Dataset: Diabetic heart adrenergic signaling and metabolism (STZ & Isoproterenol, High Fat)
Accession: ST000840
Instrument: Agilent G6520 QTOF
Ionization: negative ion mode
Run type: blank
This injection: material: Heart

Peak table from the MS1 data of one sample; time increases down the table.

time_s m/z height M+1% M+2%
1359 129.023 5.7e2 - -
1360 318.888 8.3e2 - -
1361 294.888 8.9e2 - -
1362 311.908 8.6e2 - -
1362 1040.028 7.7e2 - -
1362 235.925 6.0e2 - -
1363 152.986 6.2e2 - -
1363 439.877 5.6e2 - -
1365 195.908 8.5e2 - -
1365 209.933 6.4e2 - -
1365 230.919 6.3e2 - -
1367 395.865 7.7e2 - -
1367 174.059 6.8e2 - -
1367 412.824 6.5e2 - -
1367 136.892 5.7e2 - -
1368 366.890 9.6e2 - -
1368 260.919 9.4e2 - -
1368 188.939 7.4e2 - -
1369 332.862 7.0e2 - -
1369 120.038 6.5e2 - -
1370 280.904 5.6e2 - -
1371 268.902 8.1e2 - -
1371 332.912 5.7e2 - -
1372 578.819 5.5e2 - -
1373 366.886 1.3e3 - -
1373 342.001 5.8e2 - -
1374 306.077 5.5e2 - -
1375 456.831 7.9e2 - -
1376 176.044 9.2e2 - -
1376 290.909 7.0e2 - -
1377 461.273 7.1e2 - -
1377 373.970 5.8e2 - -
1378 442.868 8.2e2 - -
1378 290.903 7.9e2 - -
1378 959.984 6.3e2 - -
1378 280.234 5.7e2 - -
1379 350.861 1.0e3 - -
1379 332.858 8.2e2 - -
1379 316.881 6.6e2 - -
1380 294.890 9.9e2 - -
1380 300.006 7.2e2 - -
1380 371.978 5.5e2 - -
1383 337.900 1.2e3 - -
1383 235.922 5.5e2 - -
1384 534.815 7.2e2 - -
1384 138.937 5.5e2 - -
1384 215.914 5.3e2 - -
1385 293.892 9.9e2 - -
1385 395.869 8.0e2 - -
1385 398.868 6.3e2 - -
1385 450.947 6.2e2 - -
1386 938.997 9.0e2 - -
1386 290.908 6.8e2 - -
1387 138.940 1.0e3 - -
1387 256.235 6.1e2 - -
1389 404.908 5.6e2 - -
1390 254.958 5.6e2 - -
1391 841.962 1.2e3 - -
1392 338.971 7.7e2 - -
1392 403.911 7.7e2 - -
1393 384.901 1.0e3 - -
1394 462.877 6.7e2 - -
1395 314.906 1.2e3 - -
1395 404.915 5.4e2 - -
1396 254.903 5.7e2 - -
1397 313.909 8.3e2 - -
1398 289.910 7.2e2 - -
1399 230.918 8.7e2 - -
1400 256.238 5.4e2 - -
1401 188.937 6.6e2 - -
1402 330.912 1.1e3 30 -
1402 534.810 5.7e2 - -
1403 137.937 6.3e2 - -
1403 379.921 5.8e2 - -
1404 176.047 7.3e2 - -
1405 318.888 1.0e3 - -
1405 294.893 8.0e2 - -
1405 330.859 7.3e2 - -
1405 280.236 7.0e2 - -
1406 500.839 5.9e2 - -
1407 156.948 1.3e3 - -
1407 330.917 9.2e2 - -
1407 316.886 8.0e2 - -
1407 332.860 7.9e2 - -
1407 959.972 7.7e2 - -
1407 152.939 5.8e2 - -
1407 365.891 5.6e2 - -
1409 518.844 5.8e2 - -
1410 350.860 9.6e2 - -
1410 603.961 9.4e2 - -
1410 439.874 5.6e2 - -
1410 275.108 5.3e2 - -
1411 366.892 9.5e2 - -
1411 318.885 9.2e2 - -
1411 235.923 5.7e2 - -
1412 300.005 8.0e2 - -
1413 693.972 7.8e2 - -
1413 967.006 5.6e2 - -
1414 273.881 8.5e2 - -
1414 146.030 5.8e2 - -
